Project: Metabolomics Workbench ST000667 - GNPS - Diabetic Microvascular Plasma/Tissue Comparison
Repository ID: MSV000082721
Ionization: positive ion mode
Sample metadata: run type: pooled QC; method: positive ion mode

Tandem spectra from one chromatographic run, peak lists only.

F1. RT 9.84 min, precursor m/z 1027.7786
184.0742	4.27
223.0657	2.19
281.0504	6.62
297.0794	5.55
304.9657	3.19
341.0162	2.70
355.0713	29.64
356.0636	2.69
371.1038	26.42
372.1001	6.07
429.0819	10.83
429.1175	2.27
430.0887	4.40
445.1154	10.49
446.1134	2.32
446.1326	2.16
503.1122	3.94
519.1240	2.50
771.6297	2.03
772.6358	2.64
833.6017	3.17
833.6529	7.39
847.6552	1.92
847.6852	2.66
849.6697	1.92
876.7034	2.17
967.4767	5.46
1027.7810	100.00

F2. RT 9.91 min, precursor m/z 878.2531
147.0652	2.31
207.0304	3.32
209.0074	1.76
221.0848	3.82
223.0640	12.08
225.0389	3.95
266.9992	12.47
281.0512	29.37
282.0544	2.30
285.0079	4.79
297.0814	11.43
299.0586	5.36
324.9920	2.06
341.0181	23.91
353.9389	2.01
355.0669	100.00
356.0650	3.10
359.0279	4.93
371.1002	62.30
372.0930	1.91
415.0339	2.39
429.0900	38.99
445.1179	29.74
503.1044	11.04
519.1325	6.65
577.1255	3.11
807.6370	1.73
878.2478	95.65

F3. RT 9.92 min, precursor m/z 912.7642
59.0627	1.31
263.2356	0.57
265.2556	0.72
275.1942	0.69
277.2172	0.81
339.2865	1.86
381.3134	0.73
575.5015	2.11
577.5159	8.81
591.4932	0.95
595.4736	1.28
597.4794	1.24
599.4960	3.54
599.6004	0.74
601.5151	47.24
603.5302	34.84
605.5468	0.54
611.4767	0.55
613.4800	3.81
615.4979	2.33
625.5164	5.87
639.5060	0.59
731.5876	0.67
833.5458	0.80
877.7131	1.52
895.7357	17.11
912.7566	100.00

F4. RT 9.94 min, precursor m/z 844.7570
263.2372	2.30
521.4549	4.15
522.4600	8.39
523.4630	8.77
524.4795	4.34
525.4786	6.23
544.4385	2.62
545.4536	13.80
546.4543	3.18
547.4702	74.19
548.4767	2.49
549.4717	2.72
549.4976	1.79
550.4942	1.97
570.4587	5.76
571.4626	6.73
572.4800	2.34
573.4850	100.00
575.4987	9.44
576.5042	9.16
577.5105	9.83
598.4868	2.49
599.4967	9.29
601.5150	10.46
603.5258	2.82
809.6896	2.76
827.7059	23.18
842.0428	2.45

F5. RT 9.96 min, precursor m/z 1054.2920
147.0654	1.82
149.0450	1.22
207.0319	2.77
221.0842	13.12
225.0421	1.69
239.0944	1.94
266.9985	2.21
281.0508	18.46
295.1028	7.94
299.0614	5.92
326.9656	1.18
341.0176	8.99
355.0687	35.55
359.0267	2.33
369.1209	5.67
373.0802	0.94
400.9837	2.01
415.0356	8.14
429.0871	28.71
475.0009	0.89
489.0543	2.52
503.1049	29.22
577.1243	11.11
799.1785	2.10
1021.2314	2.17
1037.2625	14.66
1050.8967	4.22
1054.2858	100.00

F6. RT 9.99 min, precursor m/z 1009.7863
59.0640	3.33
182.1883	1.56
355.0660	4.34
639.4860	1.25
663.5139	1.70
823.6744	1.18
825.6852	2.84
849.6865	7.92
850.6740	4.08
850.7072	1.44
851.6620	0.96
851.6910	13.11
851.7311	1.85
865.6590	0.97
875.6761	1.46
875.7243	3.90
905.6487	3.72
905.6704	3.96
924.7073	11.19
927.7236	9.35
941.6318	4.04
949.6341	1.52
949.6771	18.55
949.7387	2.03
951.7198	5.84
965.6689	1.02
965.7141	4.61
1009.7849	100.00

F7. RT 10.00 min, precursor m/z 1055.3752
147.0659	3.85
207.0323	5.31
221.0842	29.90
222.0853	9.66
239.0936	4.39
281.0507	44.77
282.0509	17.48
295.1028	13.21
296.1032	5.20
299.0605	11.50
300.0615	4.13
341.0170	17.90
342.0172	8.76
355.0688	100.00
356.0702	58.12
369.1212	7.90
370.1228	4.54
415.0349	14.39
416.0361	8.27
429.0867	54.55
430.0876	39.91
503.1049	42.33
504.1062	40.25
577.1226	12.42
578.1229	14.10
1022.2335	4.06
1038.2623	36.28
1051.8940	8.27

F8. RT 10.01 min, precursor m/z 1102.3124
59.0634	1.68
223.0609	1.51
266.9980	1.41
281.0514	3.71
282.0562	1.18
297.0829	1.97
299.0625	1.29
341.0153	3.48
355.0698	14.29
356.0686	3.92
357.0667	2.07
359.0276	0.94
371.0983	17.15
372.1001	4.48
373.0974	2.21
415.0370	1.18
429.0874	7.83
430.0904	2.50
431.0827	1.14
445.1175	10.00
446.1200	3.76
447.1144	1.35
503.1041	1.68
504.1015	0.82
519.1410	1.95
520.1356	1.17
823.6756	0.83
1102.3021	100.00

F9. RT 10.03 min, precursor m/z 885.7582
59.0641	16.61
573.4858	0.65
599.5028	0.69
882.9202	1.33
885.7557	100.00

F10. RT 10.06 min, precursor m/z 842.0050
184.0774	11.81
195.0409	42.55
509.4478	88.42
509.4731	9.82
533.4473	40.21
535.4680	65.47
547.4418	30.55
547.4698	20.37
549.4926	71.42
553.5062	51.21
554.5012	30.74
582.5469	10.51
629.9904	43.71
824.7342	100.00
824.7869	25.00

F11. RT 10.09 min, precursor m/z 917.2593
281.0488	12.20
282.0499	6.39
297.0832	5.80
341.0175	6.54
342.0201	4.83
355.0697	22.47
356.0694	8.56
357.0671	10.04
371.1013	24.81
372.0971	10.41
373.0994	8.98
429.0786	5.73
429.0942	4.40
430.0847	6.52
431.0819	4.09
445.1216	11.16
446.1146	8.46
447.1117	6.04
503.0991	7.45
601.5079	4.34
603.5329	33.10
604.5326	73.42
605.5361	100.00
616.4993	5.05
617.5076	6.60
898.8678	3.98
899.7616	27.34
917.2573	63.41

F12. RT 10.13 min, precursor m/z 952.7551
207.0331	1.33
221.0848	1.55
223.0634	3.61
266.9996	4.08
281.0511	11.13
282.0515	1.66
285.0084	1.28
297.0827	4.27
298.0843	0.76
299.0626	2.05
341.0182	9.91
342.0180	2.05
355.0702	34.25
356.0714	7.96
359.0277	1.66
371.1011	30.69
372.1008	7.20
373.0941	0.82
415.0345	1.37
429.0872	17.80
430.0896	4.42
445.1185	15.86
446.1202	4.61
503.1052	4.31
504.1049	1.58
519.1369	1.93
520.1387	0.72
952.7570	100.00
